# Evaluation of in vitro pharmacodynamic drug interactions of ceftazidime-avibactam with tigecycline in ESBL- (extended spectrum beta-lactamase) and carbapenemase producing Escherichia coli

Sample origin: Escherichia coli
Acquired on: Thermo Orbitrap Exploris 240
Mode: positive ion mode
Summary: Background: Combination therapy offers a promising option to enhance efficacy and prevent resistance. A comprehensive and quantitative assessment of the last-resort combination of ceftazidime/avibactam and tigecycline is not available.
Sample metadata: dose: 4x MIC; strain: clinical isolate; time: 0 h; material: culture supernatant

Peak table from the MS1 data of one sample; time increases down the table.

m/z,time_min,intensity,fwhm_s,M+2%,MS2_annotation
687.501,1.00,9.9e6,5,9,
245.186,1.01,1.6e8,10,1,C12H25N2O3+
328.223,1.01,6.5e7,9,1,
671.470,1.01,1.0e7,7,5,
279.170,1.03,2.4e7,9,-,
316.223,1.04,1.9e7,16,-,
100.076,1.09,4.5e7,5,-,
122.081,1.15,1.2e7,33,-,
116.070,1.28,1.8e7,7,-,
122.081,1.29,1.1e7,4,-,
100.076,1.32,2.3e7,5,-,
116.070,1.32,1.6e7,6,-,
122.081,1.35,1.2e7,8,-,
116.070,1.42,1.7e7,17,-,
332.331,1.42,8.3e6,30,-,C23H42N [M]+
100.076,1.49,3.4e7,9,-,
251.150,1.52,7.3e7,20,1,
271.201,1.52,3.6e7,4,-,
241.155,1.52,1.4e7,4,-,C12H21N2O3+
239.149,1.52,7.5e6,6,-,
257.186,1.54,5.8e7,4,-,C13H25N2O3+
158.117,1.54,1.5e7,4,-,C8H16NO2+
368.254,1.54,7.5e6,4,-,
305.186,1.55,1.9e7,4,-,C17H25N2O3+
227.139,1.55,1.8e7,4,-,
291.170,1.55,1.7e7,4,-,C16H23N2O3+
354.238,1.55,1.2e7,5,-,C18H32N3O4+
289.158,1.55,9.6e6,4,-,C13H25N2O3S+
100.076,1.60,3.5e7,4,-,
359.181,1.63,7.1e6,6,-,C16H27N2O7+
340.223,1.66,8.1e6,4,-,C17H30N3O4+
255.170,1.68,3.2e7,3,-,C13H23N2O3+
321.181,1.68,3.0e7,3,-,C17H25N2O4+
356.218,1.68,2.8e7,4,-,
259.165,1.68,1.5e7,3,-,C12H23N2O4+
307.165,1.68,1.3e7,3,-,C16H23N2O4+
386.228,1.68,1.0e7,3,-,
344.218,1.68,7.6e6,4,-,C16H30N3O5+
342.202,1.69,1.8e8,4,-,C16H28N3O5+
376.186,1.69,1.9e7,4,-,
586.380,1.69,1.7e7,5,4,
118.086,1.69,1.5e7,4,10,C5H12NO2+
392.254,1.69,1.4e7,3,-,
155.081,1.69,1.3e7,4,-,C7H11N2O2+
374.174,1.69,1.3e7,4,-,C16H28N3O5S+
489.307,1.69,1.2e7,4,-,
277.118,1.69,1.2e7,4,-,
132.102,1.69,1.1e7,12,-,
439.255,1.69,9.1e6,4,-,C21H35N4O6+
316.129,1.69,8.6e6,5,-,C16H18N3O4+
261.123,1.69,8.0e6,4,-,C14H16N2O3 [M+H]+
245.095,1.71,2.7e7,4,4,
181.097,1.71,1.2e7,4,-,C9H13N2O2+
358.270,1.71,1.1e7,4,-,
412.223,1.71,8.0e6,4,-,
489.274,1.72,8.0e6,4,-,
199.108,1.74,1.3e7,7,-,C9H15N2O3+
441.307,1.77,9.2e7,14,3,C22H41N4O5+
289.154,1.83,2.6e7,8,2,C16H21N2O3+
88.112,1.83,8.3e6,5,-,
245.095,1.86,1.7e7,6,-,
485.260,1.94,5.5e7,8,4,
241.155,1.94,1.6e7,9,-,C12H21N2O3+
243.134,1.95,5.0e7,10,1,
116.070,2.03,2.3e7,4,-,
376.223,2.06,7.7e6,11,-,
227.175,2.08,1.4e7,10,-,C12H23N2O2+
344.254,2.09,2.5e8,10,1,
687.501,2.09,4.5e7,8,8,
594.397,2.09,9.3e6,9,6,
572.401,2.11,9.0e6,12,-,
685.485,2.14,3.2e7,11,-,
342.238,2.22,2.5e8,11,1,C17H32N3O4+
683.469,2.22,2.4e7,8,-,
279.170,2.25,1.5e8,8,1,
136.062,2.26,2.2e7,5,-,C5H6N5+
122.081,2.31,9.2e6,11,-,
371.181,2.34,8.8e6,23,-,
229.155,2.37,8.6e7,18,-,
427.291,2.39,1.8e7,11,3,C21H39N4O5+
615.359,2.45,7.8e6,11,7,
245.186,2.46,8.0e8,18,-,
342.238,2.46,4.9e7,4,-,diprotin A; C17H31N3O4 [M+H]+
86.096,2.46,2.4e7,14,-,C5H12N+
344.254,2.46,2.0e7,4,-,
313.154,2.46,1.4e7,8,2,
116.071,2.46,1.1e7,8,-,
99.092,2.46,8.7e6,6,-,C5H11N2+
275.139,2.48,1.0e7,9,-,C15H19N2O3+
122.081,2.51,8.6e6,8,-,
413.276,2.56,2.4e7,12,2,C20H37N4O5+
330.238,2.56,9.0e6,14,-,
122.081,2.57,7.6e6,4,-,
439.291,2.59,7.2e7,26,-,C22H39N4O5+
137.046,2.63,8.5e6,5,-,
440.295,2.65,1.7e7,27,-,
251.150,2.67,2.4e8,50,-,
655.438,2.70,1.8e7,14,-,
328.223,2.71,2.2e8,18,1,
369.165,2.77,8.0e6,20,-,C17H25N2O7+
279.170,2.82,1.7e8,9,1,
116.070,2.87,1.5e7,14,-,
471.245,2.95,8.9e6,25,-,C21H35N4O8+
491.286,2.98,2.1e7,15,4,C25H39N4O6+
265.154,3.01,1.4e8,12,1,
394.233,3.02,2.8e7,10,-,
104.107,3.06,1.1e7,4,-,Choline; C5H14NO [M]+
114.066,3.09,2.3e7,7,-,
104.107,3.12,1.6e7,4,-,Choline; C5H14NO [M]+
114.066,3.16,2.3e7,9,-,
314.207,3.19,7.6e6,19,-,
263.142,3.21,5.9e7,13,5,C11H23N2O3S+
104.107,3.27,5.0e7,4,-,Choline; C5H14NO [M]+
269.106,3.27,3.4e7,23,4,C11H17N4O2S+
116.070,3.29,1.6e7,24,-,
104.107,3.41,9.5e7,5,-,Choline; C5H14NO [M]+
544.370,3.41,1.1e7,26,-,
105.110,3.47,8.6e6,9,-,
104.107,3.49,1.7e8,6,-,
631.438,3.53,7.8e6,16,6,
104.107,3.55,1.6e8,9,-,
316.223,3.55,9.8e7,19,1,C15H30N3O4+
199.144,3.55,9.8e6,19,-,C10H19N2O2+
522.422,3.55,7.9e6,6,5,
546.386,3.58,1.3e7,19,6,
336.192,3.63,2.6e7,13,2,
72.081,3.63,1.9e7,19,-,
231.170,3.64,8.4e8,15,-,C11H23N2O3+
235.119,3.64,6.6e7,20,-,C11H15N4O2+
237.134,3.64,1.2e7,26,-,
122.081,3.67,8.5e6,33,-,
231.162,3.67,7.2e6,23,-,
232.173,3.69,1.0e8,29,1,
235.119,3.69,7.2e7,6,-,C11H15N4O2+
271.196,3.69,2.8e7,13,-,
247.108,3.69,9.3e6,13,-,C13H15N2O3+
130.097,3.70,1.1e7,6,-,C5H12N3O+
132.102,3.70,1.1e7,5,-,C6H14NO2+
270.192,3.73,2.3e8,13,-,C12H24N5O2+
86.096,3.73,1.9e7,24,-,C5H12N+
70.065,3.75,9.3e6,12,-,
132.102,3.77,1.4e7,4,-,C6H14NO2+
104.107,3.80,2.2e7,12,-,Choline; C5H14NO [M]+
229.155,3.81,2.0e8,19,-,
314.207,3.87,3.9e7,16,-,C15H28N3O4+
304.177,3.87,1.9e7,10,-,
86.096,3.89,2.6e7,15,-,C5H12N+
316.223,3.89,1.9e7,4,-,
116.070,3.98,1.5e7,16,-,
326.207,4.01,1.8e7,39,-,C16H28N3O4+
122.081,4.04,7.3e6,6,-,
86.096,4.06,1.9e7,5,-,C5H12N+
510.328,4.07,1.2e7,25,-,
122.081,4.09,7.1e6,31,-,
229.154,4.11,8.8e8,8,-,
132.102,4.11,5.2e7,15,-,C6H14NO2+
265.154,4.15,7.8e7,16,1,
230.158,4.18,1.4e8,11,-,
132.102,4.18,5.4e7,5,-,C6H14NO2+
229.161,4.18,1.1e7,26,-,
229.160,4.18,8.3e6,13,-,
242.186,4.20,8.3e7,19,-,C12H24N3O2+
263.142,4.20,2.9e7,14,-,
229.147,4.23,1.5e7,18,-,
70.065,4.23,1.1e7,4,-,
360.192,4.23,9.4e6,43,-,
70.064,4.23,9.3e6,13,-,
132.102,4.24,6.3e7,5,-,C6H14NO2+
394.233,4.24,1.9e7,15,4,C20H32N3O5+
116.070,4.24,1.2e7,11,-,
229.147,4.26,1.2e7,8,-,
622.380,4.26,1.2e7,11,8,C31H52N5O8+
229.154,4.29,1.6e9,21,-,
70.064,4.29,1.4e7,19,-,
230.152,4.29,1.3e7,21,-,
276.170,4.31,1.2e7,13,-,C15H22N3O2+
166.086,4.37,3.5e7,8,-,
120.081,4.37,7.8e6,7,-,C8H10N+
231.170,4.38,4.0e7,24,-,
514.323,4.38,2.5e7,18,4,C24H44N5O7+
470.297,4.40,1.3e7,17,-,C22H40N5O6+
242.186,4.45,1.5e8,8,-,C12H24N3O2+
560.365,4.45,2.1e7,25,-,
86.096,4.46,4.2e7,4,-,C5H12N+
573.396,4.46,1.3e7,9,5,
332.218,4.49,4.9e7,21,1,C15H30N3O5+
132.102,4.51,1.2e8,14,-,C6H14NO2+
231.113,4.51,1.4e7,8,-,
132.102,4.57,1.7e8,13,-,C6H14NO2+
166.086,4.59,2.2e8,6,-,
86.096,4.59,6.5e7,7,-,C5H12N+
295.165,4.60,1.3e8,14,1,C15H23N2O4+
116.070,4.60,1.5e7,48,-,
229.154,4.62,2.6e8,17,-,
249.127,4.62,1.6e7,16,5,C10H21N2O3S+
120.081,4.65,7.7e7,6,-,C8H10N+
594.349,4.72,1.8e7,15,8,
263.131,4.72,9.1e6,13,-,
120.081,4.76,1.4e8,6,-,C8H10N+
263.139,4.79,1.1e9,16,1,
166.086,4.79,5.5e8,16,-,
167.089,4.79,5.3e7,17,-,
172.106,4.79,1.1e7,15,-,
70.064,4.79,9.3e6,18,-,
132.102,4.80,2.5e8,4,-,
120.081,4.82,1.3e8,14,-,C8H10N+
263.148,4.82,8.2e6,16,-,
86.096,4.83,1.3e8,5,-,C5H12N+
304.176,4.85,1.7e8,12,-,
133.105,4.86,2.4e7,4,-,
231.113,4.88,9.6e6,8,-,
86.096,4.89,1.8e8,6,-,C5H12N+
132.102,4.91,5.8e8,6,-,C6H14NO2+
87.100,4.94,1.6e7,11,-,
256.177,4.96,2.8e8,8,1,C11H22N5O2+
132.102,4.97,8.4e8,13,-,C6H14NO2+
86.096,4.99,3.1e8,7,-,C5H12N+
86.096,5.02,3.3e8,7,-,C5H12N+
133.105,5.02,5.3e7,11,-,
132.102,5.03,7.9e8,5,-,
329.149,5.03,4.2e7,12,2,
371.229,5.03,1.2e7,18,-,C17H31N4O5+
254.161,5.05,3.4e8,12,-,C11H20N5O2+
86.096,5.10,1.8e8,6,-,C5H12N+
116.070,5.14,1.4e7,4,-,
132.102,5.16,2.7e8,4,-,
260.143,5.19,1.9e7,10,4,C11H22N3O2S+
132.102,5.20,2.1e8,5,-,
276.170,5.22,1.3e8,9,1,C15H22N3O2+
122.081,5.25,7.2e6,6,-,
320.164,5.28,4.1e7,9,4,C13H26N3O4S+
360.213,5.28,9.4e6,14,-,C16H30N3O6+
411.260,5.29,9.6e6,17,3,
129.102,5.29,9.5e6,6,-,
86.096,5.31,1.1e8,10,-,C5H12N+
228.170,5.31,4.4e7,10,-,C11H22N3O2+
301.129,5.33,1.5e7,19,-,C15H17N4O3+
217.154,5.34,1.5e8,10,-,
86.096,5.34,1.2e8,4,-,C5H12N+
72.081,5.34,8.0e6,15,-,
374.228,5.36,1.0e7,12,3,
118.086,5.37,1.1e7,7,-,
534.349,5.39,7.5e6,8,5,
86.096,5.40,1.6e8,6,-,C5H12N+
228.170,5.43,1.3e8,9,-,C11H22N3O2+
545.365,5.43,3.3e7,6,5,
312.191,5.43,1.6e7,14,2,
311.102,5.43,9.6e6,8,-,C17H15N2O4+
340.184,5.43,7.6e6,8,-,C14H27N3NaO5+
318.202,5.45,1.3e8,9,1,C14H28N3O5+
635.396,5.45,2.2e7,6,7,
356.158,5.45,1.7e7,7,8,C14H27KN3O5+
532.333,5.45,1.5e7,9,-,
187.108,5.45,1.3e7,9,-,C8H15N2O3+
159.113,5.45,9.5e6,9,-,C7H15N2O2+
132.102,5.47,3.7e8,7,-,
86.096,5.47,1.7e8,5,-,
139.119,5.48,9.9e6,17,-,
86.096,5.50,1.6e8,6,-,C5H12N+
118.086,5.50,4.6e7,7,-,
166.086,5.50,2.6e7,4,-,
415.255,5.50,2.3e7,16,3,C19H35N4O6+
116.070,5.50,1.5e7,22,-,
543.349,5.50,1.2e7,8,-,
122.081,5.50,9.0e6,15,-,
132.103,5.50,7.4e6,6,-,
226.155,5.57,1.3e8,13,-,C11H20N3O2+
166.086,5.57,2.1e7,13,-,C9H12NO2+
118.086,5.59,1.1e8,6,-,
132.102,5.60,1.2e8,6,-,
249.126,5.62,5.9e7,8,4,C10H20N2O3S [M+H]+
118.086,5.65,1.5e8,5,-,
295.165,5.65,1.3e8,7,1,
122.081,5.68,8.1e6,12,-,
118.086,5.71,2.0e8,7,-,
132.102,5.73,8.2e7,14,-,C6H14NO2+
254.161,5.74,5.7e7,9,-,C11H20N5O2+
371.240,5.74,2.9e7,9,2,
116.070,5.74,1.5e7,22,-,
235.165,5.76,1.4e7,16,-,
188.070,5.76,7.8e6,3,-,
118.086,5.77,1.9e8,6,-,
332.218,5.79,1.3e7,8,-,C15H30N3O5+
216.142,5.80,8.0e7,5,-,
188.070,5.82,2.0e7,7,-,
205.097,5.82,9.2e6,8,-,Tryptophan; C11H12N2O2 [M+H]+
118.086,5.83,1.2e8,4,-,
70.065,5.83,8.8e6,6,-,
215.139,5.87,9.9e8,9,-,
532.334,5.87,8.6e6,7,6,
216.136,5.87,7.5e6,7,-,
70.065,5.88,8.4e6,6,-,
86.096,5.91,1.9e7,4,-,C5H12N+
295.165,5.91,9.3e6,6,-,C15H23N2O4+
122.081,5.91,7.1e6,4,-,
281.149,5.94,7.3e7,7,1,Tyrosyl-Valine; C14H20N2O4 [M+H]+
146.117,5.96,9.6e6,7,-,C7H16NO2+
150.058,5.97,1.0e8,4,-,Methionine; C5H11NO2S [M+H]+
133.032,5.97,2.3e7,4,-,C5H9O2S+
104.053,5.97,9.3e6,4,-,C4H10NS+
564.306,5.99,1.8e7,11,4,
146.117,5.99,7.8e6,7,-,C7H16NO2+
122.081,6.00,7.4e6,8,-,
86.096,6.02,1.8e7,8,-,C5H12N+
247.111,6.04,3.0e8,7,4,
350.174,6.04,9.9e7,7,4,
596.278,6.04,3.0e7,6,7,
116.071,6.04,1.5e7,8,-,
122.081,6.07,7.5e6,6,-,
498.303,6.08,8.6e6,7,-,C22H40N7O6+
104.053,6.10,2.7e7,12,4,C4H10NS+
306.148,6.10,1.6e7,7,5,C12H24N3O4S+
635.342,6.10,8.1e6,7,6,
591.316,6.11,7.0e6,5,29,
150.058,6.13,2.7e8,12,5,Methionine; C5H11NO2S [M+H]+
133.032,6.13,5.8e7,12,4,C5H9O2S+
324.132,6.13,8.4e6,7,9,
156.072,6.13,8.2e6,7,-,
286.176,6.14,2.8e8,7,1,
571.344,6.14,2.7e7,6,4,
132.102,6.18,4.2e7,19,-,C6H14NO2+
489.237,6.18,9.2e6,20,4,C21H37N4O7S+
203.139,6.19,1.1e8,10,-,
295.176,6.19,1.1e7,20,-,C14H23N4O3+
204.142,6.19,9.8e6,10,-,
86.096,6.24,1.9e7,6,-,C5H12N+
116.070,6.24,1.6e7,8,-,
374.228,6.25,1.8e7,6,2,
118.086,6.25,8.4e6,9,-,
226.155,6.27,5.5e7,11,1,C11H20N3O2+
86.096,6.28,1.8e7,24,-,C5H12N+
133.032,6.33,8.6e6,5,-,C5H9O2S+
115.086,6.35,2.5e7,4,-,C5H11N2O+
237.123,6.36,9.1e7,6,1,C12H17N2O3+
166.086,6.36,2.3e7,45,-,C9H12NO2+
279.134,6.36,1.4e7,21,2,tyrosyl-proline; C14H18N2O4 [M+H]+
286.212,6.36,1.1e7,9,-,C14H28N3O3+
360.213,6.38,1.4e8,6,1,
342.202,6.38,1.0e7,7,-,C16H28N3O5+
118.086,6.41,2.7e7,8,-,
233.149,6.42,2.9e8,10,1,
115.086,6.44,3.6e7,6,-,C5H11N2O+
146.092,6.44,1.4e7,5,-,4-guanidinobutanoic acid; C5H11N3O2 [M+H]+
118.086,6.45,4.7e7,3,-,
392.185,6.47,8.0e6,6,4,C16H30N3O6S+
115.086,6.48,4.0e7,8,-,C5H11N2O+
72.081,6.48,3.5e7,6,-,
72.081,6.50,4.6e7,11,-,
320.197,6.50,7.1e6,14,-,C17H26N3O3+
203.139,6.52,4.7e7,6,1,C9H19N2O3+
132.102,6.52,2.8e7,23,-,C6H14NO2+
118.086,6.53,1.3e8,5,-,
72.081,6.53,7.6e7,5,-,
440.250,6.55,1.2e7,7,3,C20H34N5O6+
72.081,6.56,9.3e7,4,-,
267.134,6.56,2.9e7,8,-,C13H19N2O4+
166.086,6.56,1.2e7,18,-,
394.197,6.56,1.2e7,7,4,C19H28N3O6+
101.060,6.58,1.9e7,3,-,C5H9O2+
72.081,6.59,1.1e8,4,-,
100.076,6.61,2.5e7,7,-,
119.089,6.62,2.0e7,5,-,
116.070,6.64,5.7e7,7,-,
304.186,6.64,2.1e7,7,-,
119.089,6.64,1.9e7,11,-,
73.084,6.64,7.4e6,10,-,
118.086,6.65,3.6e8,6,-,
295.176,6.67,1.1e7,9,-,C14H23N4O3+
70.065,6.69,3.2e7,4,-,
358.197,6.69,2.1e7,5,1,
72.081,6.70,1.7e8,10,-,
117.074,6.70,2.1e7,4,-,
70.065,6.73,8.1e7,3,-,
116.070,6.76,8.0e8,5,-,
116.070,6.78,1.1e9,5,-,
497.271,6.79,1.9e7,9,4,
116.070,6.81,1.2e9,4,-,
70.065,6.85,1.9e8,10,-,
86.096,6.85,8.1e6,5,-,C5H12N+
117.074,6.87,7.6e7,4,1,
116.070,6.89,1.4e9,6,-,
281.149,6.89,5.6e7,6,-,Val-Tyr; C14H20N2O4 [M+H]+
343.197,6.89,1.7e7,7,-,C15H27N4O5+
424.207,6.89,8.5e6,6,-,
360.212,6.90,2.0e8,5,1,
719.417,6.90,2.0e7,5,7,C32H59N6O12+
382.194,6.90,1.3e7,6,-,C16H29N3NaO6+
70.065,6.93,1.8e8,6,-,
116.073,6.93,1.1e7,7,-,
358.197,6.95,1.3e8,5,-,
70.065,6.96,1.3e8,4,-,
158.092,6.96,1.5e7,8,-,C6H12N3O2+
233.149,6.98,5.2e7,6,-,
387.223,6.98,1.0e7,15,-,C17H31N4O6+
279.137,6.98,9.6e6,9,6,C11H23N2O4S+
272.160,6.98,8.4e6,6,-,C12H22N3O4+
189.123,6.99,1.9e7,13,-,
86.096,7.01,1.1e7,9,-,C5H12N+
162.112,7.02,1.1e8,6,1,C7H16NO3+
116.070,7.04,4.8e8,6,-,
